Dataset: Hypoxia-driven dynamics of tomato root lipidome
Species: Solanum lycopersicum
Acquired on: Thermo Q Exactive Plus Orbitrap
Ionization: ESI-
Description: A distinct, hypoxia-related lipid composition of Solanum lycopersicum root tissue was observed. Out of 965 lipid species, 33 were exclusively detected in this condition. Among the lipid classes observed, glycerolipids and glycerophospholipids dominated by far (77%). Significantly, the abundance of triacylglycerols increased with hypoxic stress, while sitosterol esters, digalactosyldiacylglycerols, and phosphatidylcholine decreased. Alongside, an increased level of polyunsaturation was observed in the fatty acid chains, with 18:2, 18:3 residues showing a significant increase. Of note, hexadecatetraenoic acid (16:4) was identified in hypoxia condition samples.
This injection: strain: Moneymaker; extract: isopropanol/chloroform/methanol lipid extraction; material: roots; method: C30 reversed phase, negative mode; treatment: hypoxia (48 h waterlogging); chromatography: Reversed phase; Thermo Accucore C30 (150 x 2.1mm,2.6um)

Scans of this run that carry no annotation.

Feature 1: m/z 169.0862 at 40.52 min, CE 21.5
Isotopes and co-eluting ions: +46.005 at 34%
72.9760 [71]; 125.0959 [999]; 169.0856 [413]

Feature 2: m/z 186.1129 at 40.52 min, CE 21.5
87.9736 [36]; 99.9243 [72]; 125.0959 [490]; 142.8970 [138]; 158.8920 [164]; 169.0855 [32]; 186.1129 [999]

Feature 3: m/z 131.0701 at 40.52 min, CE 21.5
70.9238 [166]; 85.0644 [60]; 87.0435 [151]; 98.9377 [77]; 99.9244 [340]; 113.9248 [999]; 131.0700 [95]

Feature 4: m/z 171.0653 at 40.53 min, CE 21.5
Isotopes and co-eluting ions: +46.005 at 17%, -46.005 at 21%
127.0752 [999]; 171.0652 [454]

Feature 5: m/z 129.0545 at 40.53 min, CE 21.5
67.8807 [162]; 70.9550 [963]; 84.9836 [724]; 85.0281 [524]; 99.9244 [999]; 129.0553 [255]

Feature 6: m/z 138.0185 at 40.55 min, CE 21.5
108.0206 [132]; 115.1373 [42]; 138.0185 [999]

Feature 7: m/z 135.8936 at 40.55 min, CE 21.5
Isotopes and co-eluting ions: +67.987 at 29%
83.9660 [23]; 93.0328 [37]; 99.9243 [111]; 135.8935 [999]

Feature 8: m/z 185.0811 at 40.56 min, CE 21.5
99.9243 [256]; 117.9277 [97]; 123.0800 [85]; 125.0959 [332]; 140.8990 [537]; 141.0911 [993]; 156.8937 [999]; 164.0891 [109]; 182.0941 [88]; 185.0810 [860]

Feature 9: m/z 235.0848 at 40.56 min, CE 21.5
51.9703 [123]; 61.9537 [153]; 71.0621 [458]; 71.0673 [350]; 71.0704 [243]; 90.9321 [220]; 103.9187 [217]; 134.8935 [265]; 145.0155 [509]; 176.0242 [151]; 178.0401 [280]; 199.8502 [999]; 204.2177 [152]

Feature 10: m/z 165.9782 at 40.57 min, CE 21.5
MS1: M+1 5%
55.7785 [15]; 65.4387 [12]; 69.3548 [13]; 70.4801 [73]; 70.4843 [35]; 75.8681 [14]; 134.0055 [21]; 165.9780 [999]

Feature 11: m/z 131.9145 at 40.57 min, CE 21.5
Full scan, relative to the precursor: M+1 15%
99.9243 [80]; 100.9322 [57]; 115.9194 [999]

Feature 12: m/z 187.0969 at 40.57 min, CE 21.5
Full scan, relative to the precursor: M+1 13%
113.9247 [25]; 115.9194 [30]; 125.0960 [483]; 126.0994 [26]; 142.8971 [58]; 143.8978 [52]; 158.8920 [91]; 159.8929 [99]; 169.0852 [23]; 187.0969 [999]

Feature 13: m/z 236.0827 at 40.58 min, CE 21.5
55.9951 [111]; 86.9396 [150]; 91.9298 [228]; 103.9185 [490]; 145.9304 [183]; 174.0087 [208]; 176.0241 [853]; 178.0400 [999]; 190.9279 [170]; 199.8499 [165]; 236.0831 [383]

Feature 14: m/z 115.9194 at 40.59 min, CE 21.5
70.7830 [16]; 99.9243 [117]; 115.9194 [999]

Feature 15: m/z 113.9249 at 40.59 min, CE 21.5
53.8928 [6]; 57.9517 [6]; 68.9943 [86]; 69.9976 [94]; 97.9298 [128]; 113.9249 [999]

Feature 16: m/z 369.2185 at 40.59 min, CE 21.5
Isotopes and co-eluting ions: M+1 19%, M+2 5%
90.8749 [844]; 128.8661 [850]; 247.0677 [876]; 295.1802 [999]

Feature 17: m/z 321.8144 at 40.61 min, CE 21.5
94.1203 [149]; 125.0137 [158]; 160.8396 [184]; 162.8381 [999]; 200.9503 [156]; 225.7994 [378]; 227.7962 [644]; 271.1242 [162]; 290.8247 [174]

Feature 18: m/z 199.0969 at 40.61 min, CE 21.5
69.9754 [127]; 96.9246 [379]; 97.9298 [710]; 99.9242 [704]; 110.9417 [999]; 152.9152 [412]; 154.8942 [259]; 155.1065 [428]; 155.8916 [235]; 156.8936 [655]; 162.8381 [241]; 164.8348 [306]; 183.8542 [168]; 199.0972 [754]

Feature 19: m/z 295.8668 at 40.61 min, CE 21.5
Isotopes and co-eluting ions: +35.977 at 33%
53.0034 [189]; 71.0612 [366]; 71.0666 [692]; 71.0703 [493]; 200.8581 [999]; 202.8569 [232]; 258.9734 [208]; 263.7591 [225]

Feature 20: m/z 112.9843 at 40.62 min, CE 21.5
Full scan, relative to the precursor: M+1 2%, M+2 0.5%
68.9943 [999]; 112.9843 [93]

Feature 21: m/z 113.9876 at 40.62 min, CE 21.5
68.9942 [807]; 69.9976 [767]; 97.9299 [999]; 113.9874 [119]

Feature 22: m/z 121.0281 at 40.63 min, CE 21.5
50.0318 [38]; 71.0473 [92]; 71.0516 [140]; 84.9199 [34]; 94.0282 [63]; 100.9240 [47]; 121.0282 [999]

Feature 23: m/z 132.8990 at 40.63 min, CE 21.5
100.9322 [79]; 115.9194 [999]

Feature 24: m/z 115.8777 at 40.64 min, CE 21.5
99.9244 [999]; 115.8786 [50]

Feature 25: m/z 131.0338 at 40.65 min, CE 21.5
85.0645 [50]; 87.0435 [175]; 98.9376 [58]; 99.9244 [304]; 113.9249 [999]; 131.0337 [72]

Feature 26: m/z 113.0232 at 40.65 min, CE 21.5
68.9943 [999]

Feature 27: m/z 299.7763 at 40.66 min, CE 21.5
71.0606 [57]; 71.0663 [132]; 71.0698 [82]; 74.9901 [34]; 75.0069 [35]; 149.9537 [32]; 199.8505 [130]; 299.7766 [999]

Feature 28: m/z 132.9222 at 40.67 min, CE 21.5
100.9322 [98]; 115.9194 [999]; 116.9196 [41]; 132.9222 [201]

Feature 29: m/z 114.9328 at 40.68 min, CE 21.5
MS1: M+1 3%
97.9300 [96]; 99.9243 [862]; 114.9328 [999]

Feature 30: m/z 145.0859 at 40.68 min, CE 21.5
99.9243 [81]; 100.9322 [829]; 101.9323 [75]; 115.9194 [999]; 116.9193 [110]; 116.9272 [53]

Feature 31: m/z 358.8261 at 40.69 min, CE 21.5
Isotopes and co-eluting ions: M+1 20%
71.0631 [141]; 71.0676 [127]; 71.0709 [119]; 199.8504 [999]; 281.1043 [54]; 300.7798 [59]; 350.1888 [58]

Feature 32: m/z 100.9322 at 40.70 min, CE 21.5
99.9244 [271]; 100.9247 [218]; 100.9322 [999]; 100.9658 [5]

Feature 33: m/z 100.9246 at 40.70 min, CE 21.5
99.9244 [313]; 100.9019 [5]; 100.9247 [264]; 100.9322 [999]; 100.9663 [7]

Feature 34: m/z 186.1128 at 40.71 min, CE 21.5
113.1436 [36]; 116.9270 [43]; 125.0959 [620]; 142.8969 [92]; 158.8921 [136]; 186.1128 [999]

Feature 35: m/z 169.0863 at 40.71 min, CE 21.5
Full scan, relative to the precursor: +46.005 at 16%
71.0122 [314]; 71.0486 [98]; 125.0960 [999]; 169.0862 [408]

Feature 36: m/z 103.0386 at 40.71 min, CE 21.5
57.0331 [875]; 73.9062 [139]; 85.8833 [132]; 99.9245 [515]; 100.9247 [999]; 100.9303 [195]; 103.0384 [413]

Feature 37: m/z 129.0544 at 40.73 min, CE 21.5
58.9892 [157]; 84.9367 [189]; 84.9839 [987]; 84.9890 [185]; 85.0279 [563]; 99.9244 [999]; 129.0541 [323]

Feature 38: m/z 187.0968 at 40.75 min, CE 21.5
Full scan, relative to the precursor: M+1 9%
99.9244 [27]; 125.0959 [477]; 142.8974 [41]; 143.8981 [60]; 158.8922 [84]; 159.8932 [88]; 169.0863 [20]; 187.0969 [999]

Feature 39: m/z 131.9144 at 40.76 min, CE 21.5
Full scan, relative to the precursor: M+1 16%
99.9243 [70]; 100.9322 [70]; 115.9193 [999]

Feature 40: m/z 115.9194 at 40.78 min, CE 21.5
70.7810 [18]; 99.9243 [112]; 115.9194 [999]

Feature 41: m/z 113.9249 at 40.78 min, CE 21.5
68.9942 [81]; 69.9976 [88]; 97.9298 [135]; 113.9249 [999]

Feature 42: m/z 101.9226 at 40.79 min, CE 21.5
99.9244 [999]; 101.9227 [477]

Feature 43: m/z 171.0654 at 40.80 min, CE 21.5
59.0384 [123]; 109.0648 [212]; 127.0753 [999]; 171.0656 [462]

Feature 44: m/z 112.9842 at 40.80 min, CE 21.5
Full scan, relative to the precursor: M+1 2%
68.9942 [999]; 112.9842 [89]

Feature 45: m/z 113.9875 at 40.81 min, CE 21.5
53.0015 [55]; 68.9943 [764]; 69.9976 [611]; 97.9298 [999]; 113.9873 [116]

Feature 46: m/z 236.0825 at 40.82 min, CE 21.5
91.9298 [234]; 103.9185 [443]; 123.9454 [106]; 145.9288 [129]; 146.9366 [115]; 174.0090 [208]; 174.0469 [128]; 176.0247 [715]; 178.0400 [999]; 190.9284 [176]; 199.8503 [241]; 200.8503 [186]; 236.0818 [265]

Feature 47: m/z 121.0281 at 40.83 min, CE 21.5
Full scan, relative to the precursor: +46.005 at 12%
94.0282 [52]; 100.9247 [56]; 121.0283 [999]

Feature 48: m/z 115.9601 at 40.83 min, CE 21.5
70.4947 [129]; 99.9244 [999]

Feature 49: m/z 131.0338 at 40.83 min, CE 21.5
85.0643 [72]; 87.0436 [266]; 98.9378 [54]; 99.9242 [282]; 113.9248 [999]; 131.0335 [116]

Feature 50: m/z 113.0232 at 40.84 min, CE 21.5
68.9943 [999]

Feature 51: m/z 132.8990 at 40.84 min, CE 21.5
100.9322 [89]; 115.9194 [999]

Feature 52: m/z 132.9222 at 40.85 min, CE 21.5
100.9322 [89]; 115.9193 [999]; 116.9195 [45]; 132.9221 [182]

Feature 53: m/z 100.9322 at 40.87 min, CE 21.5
99.9244 [285]; 100.9246 [243]; 100.9321 [999]; 100.9657 [6]

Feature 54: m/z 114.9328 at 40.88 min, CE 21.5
68.9942 [44]; 71.0620 [38]; 97.9299 [99]; 99.9243 [728]; 114.9327 [999]

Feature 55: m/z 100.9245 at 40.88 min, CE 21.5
99.9244 [329]; 100.9016 [6]; 100.9246 [279]; 100.9321 [999]; 100.9667 [6]

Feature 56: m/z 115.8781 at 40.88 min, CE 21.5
69.9367 [53]; 69.9410 [158]; 99.9243 [999]

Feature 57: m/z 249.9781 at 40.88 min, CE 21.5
67.0091 [208]; 70.9896 [309]; 70.9937 [999]; 86.9778 [242]; 103.9189 [285]; 188.9521 [260]; 220.9161 [239]

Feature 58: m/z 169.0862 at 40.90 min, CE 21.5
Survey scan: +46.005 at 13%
71.0488 [130]; 97.0642 [66]; 125.0591 [78]; 125.0959 [999]; 132.1530 [67]; 169.0854 [509]

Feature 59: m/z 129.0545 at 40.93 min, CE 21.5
78.0601 [170]; 84.9374 [256]; 84.9839 [932]; 85.0279 [576]; 99.9244 [999]; 129.0542 [224]

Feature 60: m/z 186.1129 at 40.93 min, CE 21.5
70.9175 [107]; 70.9217 [99]; 99.9243 [56]; 125.0960 [574]; 139.8271 [34]; 141.9036 [45]; 142.8969 [44]; 158.8921 [171]; 186.1127 [999]

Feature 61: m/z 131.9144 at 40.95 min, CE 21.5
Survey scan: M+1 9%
99.9243 [58]; 100.9322 [67]; 115.9194 [999]

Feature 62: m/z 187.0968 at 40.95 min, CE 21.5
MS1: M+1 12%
92.9092 [21]; 99.9244 [25]; 113.9246 [24]; 125.0959 [481]; 126.0993 [37]; 142.8970 [95]; 143.0696 [25]; 143.8978 [88]; 158.8924 [107]; 159.8931 [122]; 169.0863 [27]; 187.0969 [999]

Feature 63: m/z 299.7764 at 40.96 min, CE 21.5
124.9075 [33]; 130.1341 [37]; 199.8507 [105]; 299.7765 [999]

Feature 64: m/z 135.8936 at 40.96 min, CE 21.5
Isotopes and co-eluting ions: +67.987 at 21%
93.0334 [55]; 99.9241 [70]; 135.8935 [999]

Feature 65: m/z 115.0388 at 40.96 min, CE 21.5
97.9300 [98]; 99.9243 [999]

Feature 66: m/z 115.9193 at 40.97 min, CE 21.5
70.7813 [17]; 99.9243 [113]; 115.9194 [999]

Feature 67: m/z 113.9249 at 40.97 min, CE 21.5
68.9942 [85]; 69.9976 [89]; 80.9364 [6]; 84.0854 [6]; 97.9299 [124]; 113.9249 [999]

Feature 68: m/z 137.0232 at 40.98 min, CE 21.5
54.0669 [157]; 71.0874 [726]; 93.0331 [969]; 118.9230 [193]; 137.0235 [999]

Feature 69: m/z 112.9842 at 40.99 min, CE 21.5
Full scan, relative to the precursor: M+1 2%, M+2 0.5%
68.9943 [999]; 112.9843 [90]

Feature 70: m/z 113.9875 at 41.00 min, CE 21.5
68.9942 [937]; 69.9976 [796]; 97.9299 [999]; 105.9977 [49]; 113.9878 [153]
